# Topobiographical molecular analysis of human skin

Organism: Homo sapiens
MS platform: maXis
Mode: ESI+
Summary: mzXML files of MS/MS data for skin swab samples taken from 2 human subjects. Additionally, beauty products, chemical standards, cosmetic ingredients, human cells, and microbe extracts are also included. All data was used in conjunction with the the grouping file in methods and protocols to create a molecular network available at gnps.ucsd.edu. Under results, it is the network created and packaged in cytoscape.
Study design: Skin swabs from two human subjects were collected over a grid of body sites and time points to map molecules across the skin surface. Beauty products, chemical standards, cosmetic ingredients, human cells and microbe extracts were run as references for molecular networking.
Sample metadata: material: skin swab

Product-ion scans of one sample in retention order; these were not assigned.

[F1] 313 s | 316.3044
95.0478[3]
105.0325[10]
106.0340[4]
106.0841[6]
112.0499[3]
121.1026[3]
149.0574[100]
150.0605[7]
150.0806[4]
177.0890[10]
230.1152[4]
233.1138[3]
279.1368[3]
301.2005[3]

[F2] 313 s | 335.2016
125.0929[96]
137.1279[48]
149.0588[100]
150.0604[83]
151.0956[70]
165.0068[46]
212.1262[54]
267.1541[54]
281.1201[50]
287.1355[52]
288.9204[46]
293.1136[52]
327.1891[52]
333.2031[52]

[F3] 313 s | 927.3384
143.0838[22]
193.0999[19]
229.9283[24]
319.9292[16]
321.9212[25]
341.9378[15]
365.2064[23]
627.2804[17]
677.9806[16]
678.9722[18]
790.9942[19]
792.9847[15]
923.0181[100]
924.0159[57]

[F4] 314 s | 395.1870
101.0575[4]
105.0318[23]
106.0359[3]
123.0424[4]
177.0895[100]
178.0933[11]
201.1098[14]
273.1663[17]
274.1697[4]
377.1935[8]

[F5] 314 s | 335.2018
105.0303[55]
123.0048[50]
127.0798[73]
149.0610[68]
150.0604[91]
212.1581[45]
246.0218[59]
257.0637[55]
275.0786[100]
290.1214[57]
299.1614[59]
317.2430[48]
333.1716[48]
333.2122[55]

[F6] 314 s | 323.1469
91.0513[6]
115.0519[12]
119.0489[6]
121.0239[7]
133.0587[9]
151.0725[10]
176.0815[10]
178.0896[6]
197.1602[7]
225.1659[6]
285.2700[7]
292.1364[6]
321.1057[100]
321.2006[34]

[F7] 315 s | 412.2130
105.0316[18]
177.0894[100]
178.0924[14]
201.1098[9]
273.1685[13]
377.1920[6]

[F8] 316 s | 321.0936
105.0332[88]
117.0631[76]
137.0595[96]
198.0629[80]
201.0399[84]
264.2407[80]
264.9166[80]
269.1466[92]
278.2109[88]
279.1468[80]
288.0492[84]
295.2028[84]
301.1626[88]
317.2004[100]

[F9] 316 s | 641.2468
105.0674[100]
117.0662[49]
129.0717[63]
131.0891[42]
135.0785[41]
156.0998[41]
199.1459[56]
252.0929[41]
337.1017[64]
354.1964[42]
365.1343[42]
446.2353[58]
516.2471[53]
621.3720[47]

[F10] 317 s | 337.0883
91.0495[11]
96.0468[9]
113.0223[10]
125.9952[10]
169.1339[10]
193.1608[10]
195.1034[12]
209.1227[10]
218.0013[16]
306.2038[10]
311.1254[12]
321.1931[11]
335.1268[12]
335.2179[100]

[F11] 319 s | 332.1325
105.0316[18]
106.0359[9]
121.9268[6]
129.0485[5]
149.0583[100]
150.0637[12]
187.1486[5]
195.1321[6]
249.0246[6]
257.2487[5]
289.0895[5]
293.2113[5]
295.1755[5]
330.2990[8]

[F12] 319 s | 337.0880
151.0931[18]
151.1176[12]
153.0717[15]
188.0335[12]
218.0070[14]
227.1288[11]
231.1369[11]
247.2394[11]
254.8720[12]
261.8094[11]
268.0615[12]
286.1391[10]
335.1291[12]
335.2173[100]

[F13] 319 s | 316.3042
105.0321[31]
106.0380[5]
125.0551[5]
149.0570[100]
150.0606[15]
175.1461[5]
177.0903[8]
211.0648[5]
243.2169[6]
245.1244[6]
254.9165[5]
279.2301[6]
281.2563[6]
296.2284[5]

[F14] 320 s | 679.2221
119.0851[3]
337.1026[40]
338.1031[11]
365.1335[100]
366.1352[23]
367.1404[4]
677.4057[3]

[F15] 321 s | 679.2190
337.1019[51]
338.1054[12]
365.1332[100]
366.1374[28]
367.1445[3]

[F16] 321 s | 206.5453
105.0316[100]
117.0017[7]
160.9870[18]
162.9826[8]
177.0351[9]
178.9980[17]
186.0361[7]
188.0362[7]
195.0477[28]
195.1941[8]
196.0422[10]
197.0097[33]
204.0530[23]
204.1100[8]

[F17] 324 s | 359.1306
105.0318[33]
106.0354[5]
149.0578[100]
150.0611[11]
163.0730[32]
164.0772[7]

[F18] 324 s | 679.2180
105.0325[4]
337.1020[50]
338.1033[7]
339.1113[3]
365.1339[100]
366.1371[32]
367.1456[4]

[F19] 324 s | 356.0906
105.0322[22]
106.0360[4]
124.9884[3]
149.0580[100]
160.9902[6]
163.0758[4]
197.0149[4]
227.0612[4]
247.0237[3]
255.1355[3]
285.0673[4]
294.0424[4]
354.0813[6]
354.3122[7]

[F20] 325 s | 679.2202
337.1017[54]
338.1075[7]
365.1334[100]
365.2308[4]
366.1374[18]
405.0889[6]

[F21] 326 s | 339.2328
163.0755[4]
337.1031[100]

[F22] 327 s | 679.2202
263.1140[3]
337.1019[68]
338.1029[14]
339.1062[4]
361.2317[9]
365.1330[100]
366.1358[34]
368.1379[5]

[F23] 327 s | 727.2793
93.0665[22]
117.0695[30]
121.1016[37]
129.0710[31]
147.1094[23]
169.1003[34]
184.1231[23]
225.1608[47]
226.1646[29]
249.1752[21]
337.1011[100]
411.2278[47]
547.2526[24]
607.2782[23]

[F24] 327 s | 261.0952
118.0676[43]
125.0951[49]
127.1103[47]
130.0713[45]
162.1285[45]
165.1575[60]
171.1072[57]
173.1286[51]
178.9955[47]
185.1575[53]
189.1119[51]
215.0901[49]
222.1865[55]
225.1861[100]

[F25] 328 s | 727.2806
171.1213[47]
173.0607[49]
198.1440[47]
199.1416[45]
225.1669[98]
226.1634[53]
257.0988[45]
337.1051[100]
345.2158[53]
457.2642[45]
503.2390[45]
569.2612[55]
570.6472[55]
697.8350[47]

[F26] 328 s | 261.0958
105.0658[54]
133.0839[71]
154.9098[54]
158.0558[63]
177.0907[63]
197.1880[60]
201.1639[57]
202.1606[54]
207.1349[100]
230.0760[54]
237.9530[54]
244.2101[71]
251.0869[83]
259.0938[83]

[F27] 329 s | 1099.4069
161.0947[53]
222.1315[50]
299.1841[55]
357.2171[100]
413.2487[52]
477.2602[50]
739.3217[58]
859.3815[87]
861.3748[55]
919.3759[52]
979.4293[70]
1039.4275[50]
1095.4980[53]
1097.5046[78]

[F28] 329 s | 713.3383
105.0332[52]
112.0457[85]
125.0996[52]
201.1085[62]
223.0972[67]
273.1662[81]
415.9935[56]
441.2025[50]
442.2043[81]
495.2552[90]
675.3832[100]
692.3730[52]
710.3935[60]
711.4252[56]

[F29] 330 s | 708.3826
111.0435[17]
201.1061[14]
245.0715[16]
273.1655[41]
345.1971[14]
365.1331[100]
366.1388[41]
401.2187[16]
441.2081[14]
473.2713[17]
601.3200[23]
602.3223[14]
673.3812[41]
692.3892[18]

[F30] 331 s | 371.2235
109.1001[28]
125.0920[42]
127.1102[38]
136.0381[34]
163.0732[52]
171.0998[100]
189.1098[99]
227.1239[93]
228.1290[28]
239.1305[29]
312.1113[29]
348.1494[31]
355.2109[29]
369.2983[38]
